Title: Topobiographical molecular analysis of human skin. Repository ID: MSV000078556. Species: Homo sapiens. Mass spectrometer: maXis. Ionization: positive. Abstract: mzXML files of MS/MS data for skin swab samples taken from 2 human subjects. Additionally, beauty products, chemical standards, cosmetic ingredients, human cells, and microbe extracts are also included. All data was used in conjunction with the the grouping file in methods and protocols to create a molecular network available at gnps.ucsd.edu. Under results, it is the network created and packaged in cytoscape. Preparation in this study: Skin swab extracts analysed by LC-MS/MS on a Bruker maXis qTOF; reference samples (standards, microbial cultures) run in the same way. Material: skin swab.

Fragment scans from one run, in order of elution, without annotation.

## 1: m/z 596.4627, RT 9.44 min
93.0277: 36
113.0126: 38
121.0523: 35
123.0308: 69
125.0076: 47
125.0430: 40
127.0598: 39
133.0469: 42
137.0402: 49
139.0177: 58
149.0669: 49
153.0267: 40
163.0434: 40
167.0367: 92
183.0255: 421
184.0292: 97
185.0407: 43
195.0220: 143
213.0241: 121
235.0710: 62
259.0635: 86
277.0673: 293
278.0703: 47
283.1416: 82
284.1499: 58
293.0521: 61
295.0698: 1000
296.0717: 297
320.0325: 38
325.1367: 51
336.9673: 43
364.9958: 39
411.2078: 61
527.1866: 40
593.2665: 122
594.2734: 157

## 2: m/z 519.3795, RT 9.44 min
95.0426: 468
98.9390: 511
104.9910: 426
122.9904: 468
131.0361: 511
146.9823: 404
151.0197: 404
172.0217: 489
173.0635: 489
177.0107: 1000
183.0192: 404
185.0411: 404
193.0461: 426
207.0962: 447
219.0462: 426
222.0661: 468
250.1567: 404
261.0018: 404
263.0512: 1000
267.0512: 468
323.1678: 383
364.9815: 341
377.0481: 468
378.0515: 319
433.0618: 468
516.1652: 447
517.2062: 702

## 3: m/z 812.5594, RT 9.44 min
115.0623: 141
117.0415: 96
173.0830: 272
174.0848: 70
174.9492: 47
175.0584: 74
177.0478: 50
180.0251: 43
209.0430: 47
245.0148: 52
283.1477: 186
284.1500: 121
285.1529: 63
289.1195: 77
336.9682: 90
364.9872: 232
365.9919: 85
383.1983: 47
395.1936: 43
427.1216: 52
429.1069: 52
455.1549: 54
561.2123: 67
599.1781: 52
694.7349: 56
775.2308: 45
801.2830: 50
802.2614: 43
808.3596: 178
809.2189: 49
809.2852: 1000
809.3645: 184
809.7908: 995
810.1568: 45
810.2915: 822
810.7943: 310

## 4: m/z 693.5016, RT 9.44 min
115.0609: 333
117.0438: 528
118.0432: 320
141.0548: 389
141.1044: 417
147.0650: 417
174.0796: 347
219.0080: 361
243.0614: 320
255.1305: 1000
264.1292: 320
265.0313: 306
283.1485: 556
300.1671: 320
328.1410: 347
364.9832: 458
411.1819: 403
543.1732: 320
609.2825: 320
684.7562: 458
685.2374: 709
685.7478: 444
690.2395: 347
690.3378: 680
690.9259: 306
691.2404: 778
691.2924: 736
691.3464: 750

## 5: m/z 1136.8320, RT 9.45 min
113.0147: 92
144.9626: 85
149.0718: 65
164.0475: 72
185.0551: 68
189.0841: 85
197.1077: 82
203.0428: 72
215.0402: 72
242.9873: 82
264.0550: 68
271.0550: 72
307.1535: 75
309.1520: 1000
309.2267: 89
310.1515: 266
365.0011: 78
365.0335: 85
368.0284: 68
375.2130: 68
413.2159: 72
435.9995: 68
474.8081: 68
480.0547: 72
502.8796: 78
543.2411: 68
562.2260: 72
565.2625: 82
619.2091: 68
698.1813: 72
778.2222: 75
857.1616: 68
926.7421: 78
969.3616: 102
1132.4071: 99
1133.2378: 68

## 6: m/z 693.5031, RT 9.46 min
115.0311: 345
115.0651: 609
121.0450: 287
157.0636: 287
173.0849: 908
175.0626: 414
231.1047: 667
233.0835: 287
233.1095: 345
255.1268: 1000
256.1288: 345
261.0506: 345
269.1358: 356
283.1487: 356
291.1006: 345
297.1567: 552
309.1479: 483
319.1014: 414
352.9220: 310
364.9876: 816
365.9910: 310
473.1791: 299
487.1227: 379
679.2094: 299
684.7498: 770
685.7404: 391
690.3431: 1000
691.1818: 483
691.2297: 632
691.2987: 609
691.9492: 299

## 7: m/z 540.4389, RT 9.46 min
91.0129: 66
101.0196: 108
105.0265: 146
107.0437: 89
109.0179: 89
113.0135: 85
121.0166: 89
129.0006: 79
131.0292: 73
133.0445: 294
135.0621: 82
141.0618: 70
143.0234: 79
151.0463: 85
165.0597: 76
175.0381: 203
176.0403: 66
177.0372: 73
193.0430: 389
194.0432: 76
195.0562: 120
211.0460: 1000
212.0508: 196
213.0417: 73
243.8463: 79
250.1501: 108
274.1398: 79
282.1322: 85
311.1236: 70
327.0724: 104
336.9590: 70
453.1699: 70
476.9414: 82
505.2134: 133
522.2931: 89
538.2139: 76

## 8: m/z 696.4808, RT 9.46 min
99.0448: 67
115.0622: 106
117.0387: 93
173.0820: 183
232.9790: 72
233.0761: 111
249.1014: 64
261.0017: 67
270.1067: 62
283.1459: 88
299.1142: 70
309.1501: 93
336.9600: 75
364.9860: 90
380.9522: 67
417.0836: 62
546.1962: 72
605.2020: 72
679.3094: 67
680.2666: 85
684.7358: 101
685.2518: 116
685.7454: 64
693.2499: 840
693.4641: 70
693.7521: 1000
694.2538: 389
694.5762: 62
694.7577: 229

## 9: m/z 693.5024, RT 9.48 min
115.0742: 354
115.1106: 672
117.0896: 274
141.1115: 354
173.1501: 1000
175.1306: 566
231.1950: 504
233.1741: 345
255.2314: 911
261.1842: 239
267.1687: 292
270.2158: 257
272.2010: 239
283.2613: 327
299.2528: 248
347.2792: 301
365.1351: 363
366.1438: 407
377.2326: 292
381.1057: 327
419.9733: 257
678.6505: 257
685.0175: 469
685.5211: 557
686.0172: 451
687.4973: 301
688.0071: 416
688.2390: 239
688.4807: 301
690.6138: 425
691.5486: 372
691.5861: 513
691.9251: 381

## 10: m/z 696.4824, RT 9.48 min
115.1108: 90
117.0895: 104
133.0975: 38
173.1514: 155
189.1477: 34
231.1960: 67
234.1823: 46
272.1985: 53
309.2794: 39
310.2772: 44
337.1039: 35
337.2639: 32
365.1433: 49
365.3023: 36
414.8229: 36
447.3155: 34
594.4265: 31
636.5277: 31
685.0161: 111
685.5217: 44
686.0200: 63
687.9944: 57
693.5303: 1000
694.0338: 842
694.5356: 358
694.6255: 37

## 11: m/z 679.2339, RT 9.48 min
141.1172: 12
159.1270: 12
195.1156: 13
205.0106: 14
219.1376: 15
221.1257: 12
227.1410: 12
233.1550: 12
233.1793: 16
245.1417: 12
252.1703: 13
311.3054: 14
327.7566: 15
337.1039: 516
338.1061: 135
339.1113: 37
361.2309: 16
364.6680: 13
364.8047: 12
365.1340: 1000
366.1382: 253
367.1410: 49
368.1540: 13
384.1747: 14
424.3605: 12
425.2579: 12
496.2721: 13
551.3224: 18
607.3981: 18
664.4691: 14
675.4960: 14
675.5533: 15
676.5867: 19
676.9586: 13
677.5030: 19
677.5613: 86

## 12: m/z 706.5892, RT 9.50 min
98.9976: 15
109.0585: 48
117.0416: 16
163.0066: 57
173.0822: 27
213.0255: 18
221.0413: 18
227.1072: 47
233.0889: 17
243.0034: 17
255.1253: 36
256.1352: 17
277.0412: 16
283.1470: 130
284.1448: 62
286.0865: 17
303.8988: 17
309.1508: 32
310.1539: 21
311.0859: 17
311.1622: 29
312.1721: 27
337.4062: 16
337.9614: 17
364.9869: 1000
365.9898: 263
366.9875: 44
413.1523: 15
415.1709: 15
624.2232: 16
645.1960: 18
689.3248: 36
703.2305: 16
703.3374: 68
703.7093: 16
704.2131: 23

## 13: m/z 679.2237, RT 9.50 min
115.0655: 26
117.0441: 32
121.0519: 27
128.8792: 32
135.0232: 26
141.0528: 27
151.0518: 28
163.0489: 32
173.0887: 27
175.0570: 26
191.0522: 28
196.0684: 31
211.0659: 28
233.0859: 33
241.0984: 28
283.1440: 69
335.0490: 27
336.9676: 799
337.9708: 139
364.9864: 1000
365.9904: 314
366.9980: 44
379.0958: 45
382.9819: 44
396.2069: 27
401.0566: 27
407.1221: 28
525.1284: 27
545.2272: 30
627.2396: 28
640.1883: 28
642.1928: 30
647.2197: 34
677.1720: 33
677.2994: 53
677.3890: 28

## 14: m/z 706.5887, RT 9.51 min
162.9394: 31
163.9457: 12
173.0114: 24
227.0157: 25
231.0091: 13
250.9656: 12
255.0254: 32
256.0315: 10
269.0281: 26
281.0217: 18
283.0334: 113
284.0348: 28
309.0248: 18
311.0439: 14
360.9387: 10
364.8408: 1000
365.8453: 221
366.8456: 25
367.8502: 13
378.9395: 11
422.0250: 12
690.0460: 14
702.9938: 12
703.0611: 45
703.4272: 23
703.6100: 11
703.9515: 18
704.0580: 31
704.4197: 12
704.9704: 18
705.0383: 24

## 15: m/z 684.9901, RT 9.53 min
115.0660: 313
117.0434: 429
133.0325: 197
173.0830: 1000
175.0584: 449
231.1026: 531
241.0950: 218
261.0053: 211
262.1476: 245
272.0848: 299
282.1682: 218
283.1599: 238
289.1178: 245
290.1246: 286
295.1435: 361
299.1222: 306
300.1671: 265
328.1345: 320
347.1415: 245
365.9953: 272
366.9957: 354
401.0637: 347
402.0703: 238
405.1460: 326
414.6514: 708
415.1541: 204
424.1448: 225
628.1501: 218
665.2236: 265
681.2120: 252
681.2889: 258
682.2777: 551
682.3459: 333
682.7697: 326
683.1977: 299
683.2581: 490

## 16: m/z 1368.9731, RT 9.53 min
115.0646: 731
117.0452: 404
135.0623: 500
141.0573: 500
173.0834: 558
180.8343: 404
231.0971: 385
251.0632: 481
281.2318: 423
296.9836: 404
308.1336: 481
309.1564: 365
310.1501: 365
365.9839: 404
370.9496: 404
410.1794: 423
506.9850: 442
557.1920: 385
585.0891: 404
615.2394: 404
643.2552: 385
649.2026: 385
699.5483: 385
719.2479: 404
720.3411: 423
754.4415: 404
801.3325: 423
815.0414: 385
828.3459: 404
839.1074: 461
840.1038: 385
921.6188: 404
992.1459: 442
1004.8462: 442
1125.3759: 404
1354.5085: 1000

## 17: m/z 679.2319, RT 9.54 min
106.0201: 16
107.9238: 24
117.0426: 13
137.0749: 15
161.0749: 17
173.0833: 13
174.0824: 14
183.0301: 14
193.0380: 15
244.0050: 16
245.0400: 13
261.0021: 24
279.0767: 21
283.1460: 43
284.1475: 28
310.1501: 12
336.9669: 413
337.9708: 52
338.9732: 31
364.9869: 1000
365.9908: 231
366.9900: 29
379.0969: 15
421.2433: 13
438.4273: 13
440.7487: 18
551.1199: 14
562.1860: 13
675.1956: 20
675.2477: 29
675.7543: 14
676.2365: 16
676.3344: 56
677.1996: 18
677.2968: 78

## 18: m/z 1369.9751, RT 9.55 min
115.0733: 259
115.1110: 506
117.0951: 588
137.0928: 259
159.0870: 329
173.1488: 1000
206.1566: 271
261.2196: 259
299.2591: 223
329.9724: 271
333.1654: 271
341.0169: 223
355.0773: 223
355.1297: 235
365.1370: 471
366.1313: 259
371.0973: 259
412.3526: 223
423.3619: 235
447.1138: 223
451.1544: 271
561.5264: 271
582.4518: 223
622.0944: 223
644.5182: 282
697.7488: 282
727.5270: 235
771.3195: 235
777.5992: 259
798.5565: 282
800.6197: 294
802.3420: 271
810.6588: 235
815.3979: 247
850.6574: 235
886.7579: 235

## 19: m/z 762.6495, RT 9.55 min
91.0554: 70
115.0754: 98
115.1095: 86
117.0954: 86
119.0873: 70
135.1190: 73
159.1343: 73
165.1673: 98
185.1541: 83
202.1654: 70
207.1397: 76
255.2285: 111
283.2618: 1000
284.2203: 79
284.2637: 232
297.2025: 73
309.2698: 98
323.2769: 111
333.2525: 76
357.3437: 79
365.1357: 140
365.2379: 73
413.3666: 79
431.3228: 79
450.9898: 86
481.3646: 73
485.3203: 76
526.5017: 76
594.4799: 73
699.1307: 73
746.6996: 76
749.5763: 73
759.5539: 162
760.5819: 79
760.6661: 108
761.0506: 79

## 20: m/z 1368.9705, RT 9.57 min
115.1117: 711
117.0895: 1000
145.9588: 404
156.9477: 404
165.9220: 442
173.1518: 673
191.1784: 385
250.8998: 404
252.9035: 365
267.9494: 423
284.0529: 423
324.2015: 385
337.1729: 423
356.0672: 404
365.1259: 365
381.2735: 423
412.3568: 365
429.0828: 385
434.1974: 365
515.9264: 365
524.4466: 385
537.5075: 442
575.4547: 385
620.4693: 481
634.5284: 404
662.4641: 365
673.6199: 385
703.5432: 365
725.3251: 385
737.4442: 519
798.6748: 423
802.4832: 385
813.7188: 404
938.8370: 385
1038.3162: 423
1041.5219: 385

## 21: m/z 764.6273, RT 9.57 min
133.0838: 48
164.1546: 52
173.1570: 50
212.1515: 52
231.2043: 52
235.1509: 50
265.1417: 48
267.1718: 48
269.7129: 57
283.2615: 1000
284.2650: 174
291.2247: 91
301.1987: 50
307.2641: 95
309.0821: 63
313.0092: 68
314.8868: 52
323.2464: 50
323.2914: 50
358.9391: 52
365.1350: 81
423.1862: 61
424.2871: 63
465.3865: 66
507.3953: 50
545.4463: 84
549.0647: 57
555.5406: 50
616.5286: 57
683.0596: 50
747.6058: 52
760.6721: 70
761.5925: 63
761.6340: 63
762.1099: 57
762.6802: 371

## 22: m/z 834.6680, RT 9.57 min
107.0849: 98
112.0858: 94
127.0708: 98
135.1144: 115
161.1348: 107
193.0854: 103
195.1491: 107
201.1322: 107
233.1704: 98
238.2249: 90
267.1545: 150
269.2509: 171
299.7410: 94
307.2616: 145
309.2783: 1000
310.2787: 167
321.2407: 107
339.1032: 98
350.7412: 120
437.2560: 90
439.3413: 94
510.8945: 94
519.4638: 98
556.3281: 94
559.9307: 94
581.4374: 137
594.4996: 94
698.4951: 90
699.9355: 90
710.4419: 90
830.6212: 111
830.7095: 171
831.6005: 184
832.6158: 94
832.7148: 321

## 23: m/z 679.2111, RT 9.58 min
117.0868: 31
134.1179: 23
143.0860: 23
150.0610: 24
153.0887: 23
173.1507: 34
175.1747: 25
185.1353: 23
195.1491: 24
215.1709: 27
231.1982: 42
237.1521: 23
241.2114: 23
262.1202: 25
268.1740: 23
270.2258: 25
272.7022: 23
279.1884: 30
280.1659: 24
283.2620: 68
337.1025: 575
338.1062: 96
341.2668: 26
365.1340: 1000
366.1381: 238
367.1412: 67
371.2392: 23
384.1517: 23
439.1989: 23
615.4986: 24
663.4609: 42
675.5363: 35
676.6038: 36
677.4803: 31
677.5705: 93
677.6680: 28

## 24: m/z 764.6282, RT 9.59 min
97.0625: 41
112.0792: 46
113.0621: 40
127.0736: 43
145.1141: 46
151.1071: 36
175.1241: 38
182.8935: 38
185.1428: 46
192.1522: 41
194.9929: 41
205.0784: 40
231.1914: 70
238.1505: 38
244.1771: 40
257.1788: 40
261.1129: 66
277.2112: 40
283.2591: 1000
284.2645: 179
285.1991: 38
325.2287: 40
341.2105: 50
363.9272: 45
389.3387: 43
401.3000: 38
485.3100: 40
523.3903: 40
527.3354: 40
748.5931: 40
760.6776: 60
761.5694: 75
761.6593: 48
762.5685: 51
762.6743: 321
763.0682: 38

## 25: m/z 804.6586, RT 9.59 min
93.0695: 202
100.0825: 212
105.0331: 308
111.0798: 212
121.1038: 260
141.0901: 260
149.1364: 231
155.1392: 192
171.1114: 240
175.1241: 250
185.1563: 202
189.1381: 212
196.1412: 183
214.1922: 231
217.1872: 183
219.2047: 231
233.1757: 212
265.2607: 231
272.1992: 240
281.2462: 1000
283.2605: 904
284.2616: 317
300.2531: 192
324.8272: 212
335.1197: 221
337.0992: 327
346.2160: 192
366.1303: 298
390.2494: 202
521.4549: 192
564.4212: 231
698.9711: 260
714.5417: 240
717.2441: 212
801.6003: 260
802.5996: 308

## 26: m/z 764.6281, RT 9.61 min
93.0732: 35
95.0456: 36
105.0736: 38
119.0824: 36
121.1004: 42
139.1132: 40
157.0865: 43
159.1013: 40
212.1736: 42
261.1092: 36
283.2598: 1000
284.2641: 151
284.7287: 40
293.2250: 36
297.2834: 47
311.2884: 38
313.2750: 42
316.9596: 36
323.2984: 36
341.3348: 36
356.7823: 40
365.1317: 42
368.4348: 45
387.2460: 40
410.2943: 36
447.3095: 47
495.3626: 36
523.4791: 52
532.0245: 36
559.3634: 42
567.4235: 36
747.6230: 43
760.6382: 50
761.6649: 83
762.6797: 298
762.8801: 36

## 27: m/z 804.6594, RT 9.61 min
99.0428: 143
109.0644: 156
109.0997: 442
111.0748: 143
111.1195: 143
121.0999: 169
125.0931: 136
141.1282: 182
151.1044: 143
161.1315: 292
173.1497: 143
219.2030: 143
225.1220: 162
233.1753: 143
239.2189: 175
267.1675: 136
269.2345: 149
281.2433: 494
282.2451: 260
283.2570: 1000
305.1366: 143
337.1032: 312
365.1255: 214
383.3630: 136
413.3121: 169
496.3295: 149
508.3919: 156
517.3110: 149
589.4900: 143
686.0211: 136
702.1376: 149
790.6563: 201
800.5710: 149
801.5471: 169
802.4678: 149
802.5891: 364

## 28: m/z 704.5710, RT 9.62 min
105.0312: 24
133.0929: 13
135.1232: 14
161.0182: 16
163.0736: 98
247.1686: 13
261.1061: 20
281.2429: 99
282.2519: 15
283.1747: 13
283.2621: 14
297.1845: 14
309.2756: 121
310.2786: 50
311.2905: 20
315.2845: 17
330.2676: 16
330.7374: 13
337.0973: 19
338.2203: 16
343.1476: 36
363.2321: 15
365.1337: 1000
366.1363: 178
367.1415: 33
406.4461: 13
417.2102: 13
419.2577: 14
519.3774: 24
549.3004: 15
668.5600: 14
687.5989: 16
701.4985: 28
701.6387: 16
702.4795: 22
702.6222: 76

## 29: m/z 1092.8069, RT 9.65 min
107.0838: 66
133.0995: 69
191.0597: 73
193.1512: 66
207.1422: 73
220.2186: 79
223.1075: 92
229.1134: 83
233.0741: 66
247.2594: 73
249.1356: 73
261.1078: 69
269.2422: 83
271.1671: 66
292.2970: 129
299.1656: 79
303.2336: 69
309.2739: 1000
310.2819: 495
311.2870: 145
335.2933: 69
336.0449: 86
383.3289: 89
417.2065: 66
425.3022: 76
430.3892: 79
481.9090: 69
488.1747: 83
531.4023: 66
595.4631: 69
631.5304: 73
754.4760: 69
935.1405: 69
1043.5669: 69
1089.2911: 83
1090.5842: 76

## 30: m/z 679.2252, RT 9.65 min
109.0979: 24
149.1341: 24
163.0766: 23
177.0554: 23
218.1582: 24
224.2345: 25
243.1690: 23
253.0704: 25
253.2761: 23
255.2266: 41
256.2272: 23
261.0970: 24
269.2426: 41
269.7187: 27
280.1951: 27
281.2477: 27
283.2580: 176
284.2669: 41
301.2152: 38
337.1017: 704
338.1067: 72
364.1436: 24
365.1328: 1000
366.1378: 196
367.1404: 69
423.4469: 30
467.3818: 28
659.5734: 27
663.4546: 36
665.4489: 36
675.5320: 24
676.4669: 37
676.6057: 120
676.9993: 26
677.5900: 116
677.6752: 24

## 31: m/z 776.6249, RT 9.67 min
99.0435: 435
109.1008: 696
111.0817: 348
121.0972: 449
135.0425: 377
135.1141: 348
177.0898: 362
187.0904: 348
210.1922: 333
223.0631: 319
225.1852: 391
233.1790: 333
235.2053: 333
244.1618: 319
253.2112: 1000
267.1553: 333
267.2344: 406
269.2423: 724
281.2434: 536
283.2252: 391
284.2600: 319
287.2039: 362
295.2570: 420
311.1541: 319
330.2426: 406
338.1037: 333
340.9256: 333
353.2059: 348
361.2321: 333
365.1377: 333
380.9427: 362
397.3434: 319
760.6379: 348
773.6278: 348
774.5607: 696
775.0939: 333

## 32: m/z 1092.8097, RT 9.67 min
95.0838: 70
115.0709: 92
135.0748: 78
135.1117: 89
138.1047: 103
151.1414: 81
191.0048: 100
235.0925: 81
261.1131: 70
268.2580: 74
283.8411: 74
309.2751: 1000
310.2785: 336
311.1891: 70
321.1117: 74
335.1563: 70
337.8479: 74
338.1074: 70
349.1375: 74
365.1242: 78
367.2080: 70
383.1577: 74
385.8126: 74
394.1595: 74
433.2276: 81
441.3763: 81
493.9994: 70
541.3666: 81
542.9220: 74
571.6525: 74
618.3846: 78
652.4658: 74
864.6937: 78
927.7261: 74
1088.7946: 74
1090.7837: 118

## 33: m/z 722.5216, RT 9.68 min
115.1096: 250
127.0752: 96
173.1520: 229
175.1290: 103
178.0917: 89
245.1542: 89
281.2400: 96
283.1715: 89
283.2596: 1000
284.2645: 223
311.2248: 110
339.3264: 92
356.7989: 96
365.1361: 284
381.1052: 158
403.9100: 89
415.3182: 96
429.2772: 168
521.4002: 89
587.4680: 175
686.5294: 137
715.0557: 137
718.6171: 175
719.6042: 134
720.3623: 96
720.4909: 130
720.6365: 678

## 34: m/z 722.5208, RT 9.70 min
115.1111: 180
117.0897: 118
173.1548: 196
175.1302: 113
231.1949: 140
232.1910: 75
283.2628: 767
284.2639: 237
297.2801: 89
309.2802: 78
337.0984: 94
347.2762: 91
365.1352: 132
381.1080: 164
537.4894: 102
575.4657: 81
714.0452: 142
714.5423: 202
718.6481: 137
719.4962: 78
719.5383: 177
719.5798: 118
719.6021: 75
719.6224: 113
720.2212: 99
720.5441: 91
720.6324: 1000
721.0193: 89

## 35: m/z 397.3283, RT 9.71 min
107.0850: 594
107.9674: 687
145.1075: 719
154.0522: 594
158.9618: 719
171.0991: 594
181.0759: 625
185.1111: 625
185.1354: 594
188.1530: 625
194.9493: 781
195.1233: 781
204.1720: 594
218.1912: 719
299.1615: 812
309.3271: 594
312.8582: 594
337.0965: 687
338.0974: 687
352.3145: 625
379.3208: 687
381.3496: 625
395.2667: 719
395.3680: 1000

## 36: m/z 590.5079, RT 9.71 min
113.1281: 91
121.0875: 80
142.9435: 76
151.1101: 83
159.1147: 76
195.1214: 72
199.1691: 197
200.1776: 80
205.1618: 99
227.2009: 235
231.1077: 80
241.2134: 102
242.2186: 110
255.1789: 83
255.2292: 958
256.2358: 174
257.2519: 95
269.2469: 80
283.2621: 1000
284.2677: 121
294.1807: 95
295.2661: 72
335.8748: 76
363.3182: 83
365.1355: 208
383.3457: 80
389.3332: 76
391.3239: 95
395.3615: 106
397.3721: 80
406.3275: 80
415.3866: 72
571.5228: 91
573.5032: 295
574.5042: 80
588.5005: 95

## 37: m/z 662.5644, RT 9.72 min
95.0800: 122
115.1095: 228
135.1143: 128
195.1239: 133
217.0734: 128
225.1826: 128
227.1994: 683
232.1724: 122
237.2162: 122
241.2136: 133
243.1721: 150
247.1692: 122
255.2295: 455
256.2334: 206
257.2396: 156
263.2478: 117
269.2476: 394
269.7126: 122
272.1867: 133
281.2559: 117
283.2610: 1000
284.2651: 450
299.2899: 122
309.2761: 428
310.2780: 122
311.2922: 217
325.1900: 133
365.1273: 317
575.4646: 172
629.5196: 122
645.5659: 194
658.5851: 144
659.4996: 128
659.6133: 167
660.5603: 233
660.6202: 383

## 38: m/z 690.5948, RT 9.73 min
97.1019: 146
117.0910: 135
121.1026: 146
125.0950: 140
139.0410: 140
141.1147: 123
168.1779: 135
172.0833: 158
173.1490: 146
176.1376: 135
228.2067: 135
237.1855: 135
250.2009: 164
255.2288: 1000
256.2292: 339
269.7141: 140
283.2601: 421
297.2744: 252
298.2783: 164
299.2624: 152
309.2752: 573
310.2786: 193
311.2937: 205
327.7621: 146
365.1307: 129
379.2958: 140
623.4238: 123
656.0162: 140
686.0135: 140
687.5171: 398
687.6392: 275
687.8268: 135
688.0099: 240
688.5030: 199
688.6398: 205
689.0338: 187

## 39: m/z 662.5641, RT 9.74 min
89.0630: 38
95.0461: 38
101.0917: 42
121.0983: 57
134.1178: 38
173.1516: 38
183.1081: 37
227.1989: 335
241.2092: 52
243.1753: 54
255.2291: 262
255.2675: 45
256.2328: 74
261.1071: 55
269.2434: 171
281.2406: 89
282.2511: 58
283.2607: 1000
284.2626: 283
301.2691: 71
309.2747: 177
310.2802: 95
311.2895: 80
312.2965: 58
365.1309: 188
366.1363: 52
477.3903: 38
577.4921: 60
621.4498: 40
642.5670: 42
645.5638: 57
646.5580: 49
659.4901: 48
659.5931: 45
660.5229: 63
660.5811: 115

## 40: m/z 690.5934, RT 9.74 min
99.0412: 77
125.1306: 71
135.0773: 65
141.1116: 77
231.1860: 103
233.0913: 62
233.1719: 112
234.1762: 71
238.1449: 65
243.1598: 62
255.2287: 1000
256.2333: 319
261.0974: 68
267.1719: 77
269.2469: 201
270.2550: 71
281.2370: 74
283.2616: 262
295.2589: 62
297.2785: 236
309.2763: 159
310.2766: 91
323.2498: 71
383.2985: 65
387.2711: 65
432.2646: 65
549.4622: 62
604.5075: 62
681.4856: 83
685.0194: 65
686.5165: 65
687.5145: 203
687.6345: 71
688.5366: 236
688.6227: 91
689.0164: 109
